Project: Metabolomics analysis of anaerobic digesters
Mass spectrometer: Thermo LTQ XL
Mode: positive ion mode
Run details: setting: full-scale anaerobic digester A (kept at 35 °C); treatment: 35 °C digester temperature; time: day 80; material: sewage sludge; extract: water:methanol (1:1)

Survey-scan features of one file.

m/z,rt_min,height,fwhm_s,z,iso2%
72.879,15.24,9.0e3,19,-,-
286.120,15.24,8.5e3,11,-,-
289.112,15.24,7.5e3,6,-,-
98.975,15.25,3.1e4,11,-,-
81.520,15.25,1.7e4,14,-,-
146.095,15.25,1.6e4,5,-,-
96.921,15.25,1.3e4,61,-,-
158.001,15.25,9.5e3,22,-,-
181.980,15.25,8.6e3,14,-,-
109.076,15.25,8.5e3,11,-,-
218.943,15.25,8.2e3,5,-,-
167.963,15.26,8.5e3,7,-,-
268.102,15.26,8.0e3,13,-,-
204.995,15.28,1.9e4,34,-,-
117.113,15.28,1.3e4,6,-,-
193.143,15.28,1.1e4,26,-,-
496.956,15.28,9.2e3,7,-,-
218.029,15.28,8.1e3,8,-,-
294.929,15.29,4.2e4,70,-,-
317.989,15.29,1.9e4,39,-,-
90.526,15.29,1.8e4,7,-,-
139.987,15.29,1.5e4,42,-,-
202.056,15.29,1.4e4,26,-,-
66.149,15.29,1.3e4,26,-,-
512.930,15.29,1.1e4,7,-,-
98.965,15.29,8.9e3,22,-,-
165.109,15.31,2.5e5,11,-,-
200.014,15.31,1.5e4,10,-,-
164.099,15.31,1.2e4,10,-,-
164.100,15.31,9.8e3,12,-,-
207.158,15.31,8.7e3,13,-,-
164.049,15.32,1.7e4,128,-,-
325.072,15.32,1.5e4,8,-,-
164.096,15.32,1.1e4,4,-,-
168.123,15.32,9.0e3,30,-,-
242.052,15.32,8.1e3,12,-,-
146.099,15.34,1.1e4,22,-,-
165.115,15.34,1.0e4,25,-,-
114.091,15.34,1.0e4,7,-,-
326.067,15.35,1.4e4,28,-,-
232.929,15.35,1.1e4,63,-,-
355.945,15.35,1.0e4,20,-,-
358.367,15.37,1.1e4,17,-,-
436.944,15.37,1.0e4,19,-,-
180.994,15.37,7.8e3,10,-,-
196.952,15.38,2.9e5,6,-,-
325.072,15.38,1.7e4,19,-,-
90.525,15.38,1.2e4,6,-,-
282.013,15.38,1.1e4,15,-,-
219.013,15.38,9.7e3,17,-,-
104.107,15.40,1.2e4,32,-,-
496.956,15.40,8.6e3,14,-,-
251.043,15.40,8.4e3,13,-,-
165.109,15.41,1.9e5,9,-,-
411.321,15.41,1.0e4,20,-,-
157.997,15.41,8.2e3,12,-,-
200.020,15.43,4.7e4,11,-,-
98.975,15.43,4.2e4,12,-,-
200.018,15.43,4.1e4,13,-,-
118.086,15.43,2.0e4,28,-,-
301.007,15.43,8.4e3,7,-,-
286.119,15.44,2.2e4,5,-,-
200.027,15.46,4.2e4,51,-,-
177.007,15.46,1.5e4,32,-,-
150.094,15.46,1.2e4,30,-,-
124.086,15.46,1.1e4,10,-,-
259.060,15.46,9.0e3,25,-,-
321.131,15.46,8.1e3,8,-,-
256.947,15.47,1.2e4,29,-,-
207.158,15.47,1.0e4,8,-,-
208.557,15.47,1.0e4,16,-,-
330.897,15.49,1.2e4,36,-,-
164.140,15.50,1.2e4,36,-,-
159.015,15.50,8.9e3,14,-,-
120.966,15.52,7.2e4,115,-,-
256.952,15.52,1.7e4,23,-,-
243.287,15.52,1.1e4,24,-,-
480.280,15.52,9.8e3,16,-,-
219.022,15.52,8.3e3,8,-,-
200.042,15.53,1.7e4,23,-,-
194.574,15.53,9.9e3,112,-,-
320.978,15.53,9.7e3,13,-,-
114.091,15.53,8.6e3,8,-,-
228.493,15.53,8.4e3,12,-,-
98.975,15.55,3.1e4,20,-,-
326.067,15.55,1.4e4,36,-,-
241.528,15.55,1.3e4,26,-,-
164.103,15.56,2.6e4,12,-,-
176.139,15.56,2.2e4,46,-,-
151.096,15.56,1.6e4,52,-,-
512.929,15.56,7.3e3,8,-,-
165.109,15.58,2.0e5,44,-,-
112.895,15.58,1.9e4,15,-,-
200.031,15.58,1.3e4,12,-,-
201.020,15.59,1.1e4,36,-,-
158.012,15.61,2.8e5,8,-,-
199.180,15.61,8.7e3,14,-,-
164.119,15.62,1.3e4,30,-,-
199.982,15.64,8.9e3,12,-,-
131.162,15.65,1.2e4,41,-,-
